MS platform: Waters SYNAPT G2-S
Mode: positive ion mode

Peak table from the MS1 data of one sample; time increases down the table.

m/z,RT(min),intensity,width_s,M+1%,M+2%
291.227,9.10,1.4e3,20,-,-
504.319,9.10,5.1e2,17,-,-
329.205,9.10,3.7e2,28,-,-
181.071,9.10,3.6e2,37,-,-
282.276,9.16,3.2e3,12,-,-
619.433,9.16,1.8e3,15,-,-
363.246,9.16,1.7e3,15,-,-
550.425,9.16,1.4e3,24,38,-
482.310,9.16,9.6e2,15,-,-
255.118,9.16,4.0e2,33,-,-
309.200,9.24,2.4e3,13,-,-
663.458,9.24,1.0e3,17,-,-
399.211,9.24,8.7e2,28,-,-
271.187,9.24,5.1e2,57,-,-
280.093,9.24,4.8e2,33,-,-
228.231,9.30,2.9e3,21,-,-
376.316,9.30,9.2e2,37,-,-
395.239,9.30,4.8e2,37,-,-
221.113,9.30,4.6e2,40,-,-
519.321,9.30,4.4e2,37,-,-
443.329,9.38,2.9e3,33,-,-
374.298,9.38,2.4e3,17,-,-
487.355,9.38,2.1e3,28,-,-
305.242,9.38,1.5e3,25,-,-
531.380,9.38,1.4e3,25,26,-
575.405,9.38,1.2e3,28,-,-
261.109,9.38,1.2e3,32,-,-
357.237,9.38,9.3e2,20,-,-
633.446,9.38,8.1e2,17,-,-
398.236,9.38,5.2e2,69,-,-
589.419,9.44,7.4e2,17,-,-
735.520,9.44,7.1e2,28,-,-
591.380,9.44,5.3e2,24,-,-
679.431,9.44,3.8e2,21,-,-
533.214,9.44,3.5e2,60,-,-
493.223,9.44,2.8e2,33,-,-
373.229,9.52,2.9e3,12,-,-
114.065,9.52,1.7e3,108,-,-
351.247,9.52,1.3e3,25,-,-
691.487,9.52,1.2e3,20,-,-
187.125,9.52,1.2e3,156,-,-
501.371,9.52,1.0e3,12,-,-
319.258,9.52,7.9e2,20,-,-
236.165,9.52,7.7e2,138,-,-
220.110,9.52,6.9e2,186,-,-
284.813,9.52,5.4e2,45,-,-
164.928,9.52,4.8e2,89,-,-
664.509,9.52,4.6e2,20,-,-
445.162,9.52,4.3e2,25,-,-
100.075,9.52,4.1e2,28,-,-
415.270,9.52,4.1e2,33,-,-
360.358,9.52,4.1e2,62,-,-
134.070,9.52,3.8e2,53,-,-
287.141,9.52,3.5e2,37,-,-
172.152,9.52,3.5e2,35,-,-
136.075,9.52,2.8e2,32,-,-
166.083,9.58,2.4e3,110,-,-
371.251,9.58,2.3e3,17,-,-
343.128,9.58,1.5e3,49,21,-
427.240,9.58,1.2e3,17,-,-
443.213,9.58,9.2e2,17,-,-
444.331,9.58,9.0e2,25,-,-
359.101,9.58,8.0e2,37,-,-
332.331,9.58,6.9e2,49,-,-
365.101,9.58,4.4e2,70,-,-
329.228,9.58,4.3e2,25,-,-
153.065,9.58,4.2e2,73,-,-
241.175,9.58,4.1e2,53,-,-
608.782,9.58,4.1e2,37,-,-
595.341,9.58,4.0e2,24,-,-
489.297,9.58,3.6e2,20,-,-
456.833,9.58,3.4e2,48,-,-
547.355,9.58,3.2e2,20,-,-
186.995,9.58,2.8e2,24,-,-
327.097,9.63,1.6e3,25,-,-
536.157,9.63,1.4e3,17,-,-
339.247,9.63,1.4e3,20,-,-
537.160,9.63,9.3e2,12,-,-
393.295,9.63,7.2e2,25,-,-
414.264,9.63,7.2e2,53,-,-
152.021,9.63,6.1e2,118,-,-
391.277,9.63,5.9e2,20,-,-
635.408,9.63,5.6e2,33,-,-
258.819,9.63,4.6e2,101,-,-
354.283,9.63,4.5e2,49,-,-
376.214,9.63,4.4e2,225,-,-
307.185,9.63,4.0e2,166,-,-
333.330,9.63,3.8e2,40,-,-
242.846,9.63,3.5e2,69,-,-
338.339,9.63,3.2e2,28,-,-
175.131,9.63,3.0e2,28,-,-
184.887,9.71,3.1e3,85,-,-
413.283,9.71,2.6e3,20,-,-
224.027,9.71,1.7e3,174,-,-
261.107,9.71,1.5e3,245,-,-
559.087,9.71,1.4e3,17,-,-
282.219,9.71,1.1e3,121,-,-
425.283,9.71,9.2e2,17,-,-
268.847,9.71,8.4e2,108,-,-
427.297,9.71,7.4e2,25,-,-
457.268,9.71,6.1e2,15,-,-
343.071,9.71,4.9e2,20,-,-
401.140,9.71,3.7e2,45,-,-
411.114,9.71,3.5e2,24,-,-
236.997,9.71,3.2e2,32,-,-
171.062,9.71,2.8e2,32,-,-
291.154,9.71,2.8e2,25,-,-
369.256,9.77,1.3e3,20,-,-
471.324,9.77,7.5e2,28,-,-
185.113,9.77,6.1e2,242,-,-
137.070,9.77,5.8e2,126,-,-
359.200,9.77,5.6e2,77,-,-
404.820,9.77,3.4e2,40,-,-
333.089,9.77,3.2e2,45,-,-
182.077,9.77,2.9e2,52,-,-
300.784,9.77,2.9e2,32,-,-
171.148,9.85,2.0e3,233,-,-
383.273,9.85,1.4e3,17,-,-
609.355,9.85,1.2e3,12,-,-
353.261,9.85,7.7e2,28,-,-
248.869,9.85,7.3e2,45,-,-
160.095,9.85,6.9e2,85,-,-
136.047,9.85,6.6e2,129,-,-
193.131,9.85,4.9e2,237,-,-
148.111,9.85,4.9e2,138,-,-
283.223,9.85,4.6e2,48,-,-
132.079,9.85,4.0e2,37,-,-
388.848,9.85,3.5e2,65,-,-
286.201,9.85,2.9e2,53,-,-
189.051,9.85,2.5e2,28,-,-
167.117,9.85,2.5e2,32,-,-
200.861,9.91,2.0e3,90,-,-
385.267,9.91,1.5e3,12,-,-
250.175,9.91,1.3e3,17,-,-
213.108,9.91,1.2e3,40,-,-
216.835,9.91,9.9e2,110,-,-
252.874,9.91,8.2e2,105,-,-
362.299,9.91,7.2e2,40,-,-
240.002,9.91,6.7e2,133,-,-
320.861,9.91,6.4e2,49,-,-
185.887,9.91,6.0e2,56,-,-
231.119,9.91,5.8e2,133,-,-
611.180,9.91,4.4e2,33,-,-
232.809,9.91,4.3e2,45,-,-
103.074,9.91,3.0e2,60,-,-
247.164,9.99,6.1e2,85,-,-
634.870,9.99,5.8e2,65,-,-
104.070,9.99,4.3e2,118,-,-
250.865,9.99,3.0e2,25,-,-
801.682,9.99,2.3e2,25,-,-
239.087,10.05,6.2e2,138,-,-
761.563,10.05,5.7e2,45,-,-
343.168,10.05,5.0e2,77,-,-
139.122,10.05,4.8e2,149,-,-
226.157,10.05,4.7e2,113,-,-
561.355,10.05,4.5e2,40,-,-
457.262,10.05,4.2e2,45,-,-
540.793,10.05,4.2e2,56,-,-
621.266,10.05,3.7e2,93,-,-
174.101,10.05,3.5e2,45,-,-
156.079,10.05,3.4e2,104,-,-
373.217,10.05,3.1e2,40,-,-
301.072,10.11,1.8e3,245,-,-
213.144,10.11,1.0e3,105,-,-
421.226,10.11,8.8e2,77,-,-
377.206,10.11,6.8e2,36,-,-
318.121,10.11,4.8e2,28,-,-
167.086,10.11,4.0e2,60,-,-
287.099,10.11,4.0e2,36,-,-
352.099,10.11,3.4e2,28,-,-
179.117,10.11,3.0e2,73,-,-
338.103,10.11,2.9e2,53,-,-
259.150,10.11,2.8e2,25,-,-
233.076,10.19,1.0e3,245,-,-
405.168,10.19,8.3e2,52,-,-
352.808,10.19,3.8e2,78,-,-
277.173,10.19,3.8e2,36,-,-
195.122,10.19,3.4e2,76,-,-
244.922,10.19,3.4e2,32,-,-
488.777,10.19,2.9e2,40,-,-
284.293,10.24,2.8e3,12,-,-
336.833,10.24,5.5e2,61,-,-
402.353,10.24,4.4e2,233,-,-
234.891,10.24,3.8e2,80,-,-
489.189,10.24,3.8e2,106,-,-
287.145,10.24,3.5e2,197,-,-
360.359,10.24,3.4e2,185,-,-
258.135,10.24,3.0e2,76,-,-
162.111,10.24,2.8e2,36,-,-
471.361,10.32,1.5e3,20,-,-
427.334,10.32,1.4e3,20,-,-
182.056,10.32,1.3e3,214,-,-
383.308,10.32,1.1e3,16,-,-
207.109,10.32,1.1e3,245,-,-
164.117,10.32,5.5e2,72,-,-
290.071,10.32,5.5e2,60,-,-
566.880,10.32,5.5e2,77,-,-
679.436,10.32,5.3e2,16,-,-
445.163,10.32,4.2e2,36,-,-
175.130,10.32,4.0e2,45,-,-
329.153,10.32,3.8e2,78,-,-
608.781,10.32,3.6e2,32,-,-
164.142,10.32,3.0e2,40,-,-
273.092,10.38,2.0e3,237,-,-
495.333,10.38,2.0e3,25,-,-
394.870,10.38,9.6e2,56,-,-
289.122,10.38,8.2e2,77,-,-
718.830,10.38,4.9e2,61,-,-
640.813,10.38,3.0e2,56,-,-
172.152,10.38,2.5e2,28,-,-
305.153,10.46,4.1e2,110,-,-
313.157,10.46,3.8e2,36,-,-
465.167,10.46,3.2e2,73,-,-
257.097,10.46,2.9e2,81,-,-
329.192,10.46,2.9e2,60,-,-
114.893,10.46,2.5e2,48,-,-
361.243,10.46,2.3e2,41,-,-
549.406,10.52,1.0e3,15,-,-
107.059,10.52,5.3e2,113,-,-
593.343,10.52,4.0e2,25,-,-
373.212,10.52,3.0e2,23,-,-
165.137,10.52,2.9e2,189,-,-
180.078,10.52,2.2e2,33,-,-
524.348,10.58,8.3e2,20,-,-
333.149,10.58,4.9e2,149,-,-
293.170,10.58,4.9e2,145,-,-
350.262,10.58,4.5e2,35,-,-
153.112,10.58,4.2e2,145,-,-
705.121,10.58,3.6e2,76,-,-
347.127,10.58,3.4e2,61,-,-
163.122,10.58,3.3e2,91,-,-
175.097,10.58,2.5e2,33,-,-
315.175,10.66,1.1e3,113,-,-
216.125,10.66,5.5e2,56,-,-
734.801,10.66,5.3e2,136,-,-
556.765,10.66,3.9e2,56,-,-
147.091,10.66,3.7e2,233,-,-
401.135,10.66,3.3e2,40,-,-
438.850,10.66,2.9e2,25,-,-
134.096,10.66,2.9e2,89,-,-
172.096,10.66,2.9e2,28,-,-
178.157,10.66,2.5e2,16,-,-
702.855,10.71,5.4e2,137,-,-
286.949,10.71,4.9e2,104,-,-
682.792,10.71,4.1e2,64,-,-
262.177,10.71,3.8e2,45,-,-
366.133,10.71,3.7e2,20,-,-
533.210,10.71,2.0e2,28,-,-
650.838,10.79,7.8e2,25,-,-
274.167,10.79,6.0e2,68,-,-
251.124,10.79,4.6e2,51,-,-
151.086,10.79,3.8e2,84,-,-
676.767,10.79,2.5e2,25,-,-
124.074,10.79,2.4e2,64,-,-
174.081,10.85,6.5e2,149,-,-
245.133,10.85,5.4e2,101,-,-
449.195,10.85,3.9e2,200,-,-
167.087,10.85,2.6e2,25,-,-
232.808,10.85,2.6e2,33,-,-
241.176,10.93,3.6e2,36,-,-
705.499,10.93,3.2e2,149,-,-
786.827,10.93,2.5e2,32,-,-
399.242,10.93,2.4e2,40,-,-
158.153,10.93,2.2e2,32,-,-
376.255,10.93,2.0e2,20,-,-
361.143,10.99,1.4e3,237,-,-
199.179,10.99,1.2e3,246,-,-
162.101,10.99,7.7e2,245,-,-
352.894,10.99,5.9e2,116,-,-
719.515,10.99,5.6e2,64,-,-
724.772,10.99,3.7e2,56,-,-
360.357,10.99,3.2e2,36,-,-
537.347,10.99,3.1e2,36,-,-
155.153,10.99,3.0e2,73,-,-
277.176,10.99,2.6e2,33,-,-
138.102,11.04,1.1e3,221,-,-
550.624,11.04,7.3e2,36,-,-
118.064,11.04,4.3e2,140,-,-
280.095,11.04,3.8e2,88,-,-
221.160,11.04,3.0e2,60,-,-
259.090,11.04,2.7e2,36,-,-
579.917,11.12,9.1e2,21,-,-
550.614,11.12,5.4e2,56,-,-
370.863,11.12,4.0e2,44,-,-
122.071,11.12,3.1e2,36,-,-
846.695,11.12,2.4e2,32,-,-
375.213,11.18,1.2e3,28,-,-
243.118,11.18,1.2e3,242,-,-
366.137,11.18,5.7e2,64,-,-
188.117,11.18,3.6e2,48,-,-
187.143,11.18,3.3e2,73,-,-
168.113,11.18,3.3e2,20,-,-
141.065,11.18,3.3e2,51,-,-
164.106,11.18,3.2e2,25,-,-
445.164,11.18,3.1e2,51,-,-
279.190,11.18,3.0e2,56,-,-
221.114,11.18,2.9e2,76,-,-
262.110,11.18,2.4e2,35,-,-
367.148,11.26,1.4e3,25,-,-
125.090,11.26,9.1e2,157,-,-
166.097,11.26,7.0e2,157,-,-
383.123,11.26,6.9e2,28,-,-
259.113,11.26,5.4e2,233,-,-
598.828,11.26,5.1e2,97,-,-
361.240,11.26,4.2e2,33,-,-
546.817,11.26,3.3e2,112,-,-
249.046,11.26,3.1e2,79,-,-
331.206,11.32,1.0e3,205,-,-
514.869,11.32,7.7e2,97,-,-
176.117,11.32,5.7e2,233,-,-
164.142,11.32,4.4e2,35,-,-
167.117,11.32,3.9e2,165,-,-
174.089,11.32,3.3e2,40,-,-
437.203,11.32,3.2e2,56,-,-
166.133,11.32,2.7e2,59,-,-
377.177,11.32,2.6e2,36,-,-
533.216,11.32,2.4e2,117,-,-
429.314,11.32,2.3e2,20,-,-
177.137,11.32,2.2e2,48,-,-
125.081,11.40,2.7e3,237,-,-
779.139,11.40,1.0e3,15,57,41
109.075,11.40,8.2e2,232,-,-
352.099,11.40,4.3e2,68,-,-
691.483,11.40,4.3e2,23,-,-
430.386,11.40,4.2e2,145,-,-
614.801,11.40,3.8e2,35,-,-
255.116,11.40,3.6e2,44,-,-
317.134,11.40,3.0e2,44,-,-
787.576,11.40,2.7e2,23,-,-
642.811,11.40,2.7e2,51,-,-
230.246,11.45,1.2e3,225,-,-
611.918,11.45,1.1e3,12,-,-
187.093,11.45,6.0e2,205,-,-
619.403,11.45,4.8e2,20,-,-
750.777,11.45,4.2e2,112,-,-
166.108,11.45,4.0e2,109,-,-
317.118,11.51,2.3e3,245,21,-
174.126,11.51,1.2e3,242,-,-
758.217,11.51,6.5e2,41,57,-
136.021,11.51,5.5e2,104,-,-
135.091,11.51,4.2e2,230,-,-
203.128,11.51,2.9e2,44,-,-
241.175,11.51,2.8e2,59,-,-
289.063,11.51,2.6e2,40,-,-
158.095,11.59,1.2e3,245,-,-
779.144,11.59,7.0e2,16,-,-
780.134,11.59,4.8e2,28,-,-
151.122,11.59,4.7e2,212,-,-
802.787,11.59,4.3e2,56,-,-
455.308,11.59,3.3e2,28,-,-
301.159,11.65,9.8e2,213,-,-
305.156,11.65,4.5e2,56,-,-
130.158,11.65,3.8e2,48,-,-
256.262,11.65,3.2e2,23,-,-
834.739,11.65,2.8e2,87,-,-
354.891,11.65,2.3e2,68,-,-
153.068,11.65,2.2e2,21,-,-
273.165,11.73,3.1e3,245,-,-
261.128,11.73,1.3e3,242,-,-
271.149,11.73,1.1e3,217,-,-
377.119,11.73,5.4e2,44,-,-
425.131,11.73,5.2e2,44,-,-
289.154,11.73,3.3e2,36,-,-
398.237,11.73,3.1e2,132,-,-
122.070,11.73,3.1e2,40,-,-
259.091,11.73,2.8e2,53,-,-
691.496,11.73,2.5e2,23,-,-
310.198,11.73,2.3e2,41,-,-
357.144,11.79,2.7e3,44,26,-
373.118,11.79,1.7e3,40,17,-
640.433,11.79,1.1e3,20,-,-
677.430,11.79,1.1e3,23,-,-
637.959,11.79,9.2e2,12,-,-
389.091,11.79,6.0e2,36,-,-
153.102,11.79,5.7e2,64,-,-
139.086,11.79,5.3e2,157,-,-
133.075,11.79,3.2e2,109,-,-
817.661,11.79,3.2e2,16,-,-
120.080,11.79,2.6e2,43,-,-
172.095,11.79,2.2e2,36,-,-
598.825,11.86,5.6e2,40,-,-
425.127,11.86,5.5e2,33,-,-
787.580,11.86,5.0e2,36,-,-
185.111,11.86,5.0e2,40,-,-
441.103,11.86,4.7e2,36,-,-
333.331,11.86,4.5e2,148,-,-
175.132,11.86,4.1e2,36,-,-
150.976,11.86,4.0e2,101,-,-
350.260,11.86,3.7e2,40,-,-
329.154,11.86,3.0e2,64,-,-
719.532,11.86,2.8e2,36,-,-
844.767,11.86,2.7e2,25,-,-
166.949,11.86,2.5e2,56,-,-
429.231,11.92,7.0e2,28,-,-
313.160,11.92,4.9e2,99,-,-
280.095,11.92,3.5e2,20,-,-
399.305,11.92,3.3e2,48,-,-
273.128,11.92,3.2e2,36,-,-
430.240,11.92,2.6e2,31,-,-
181.107,11.92,2.3e2,25,-,-
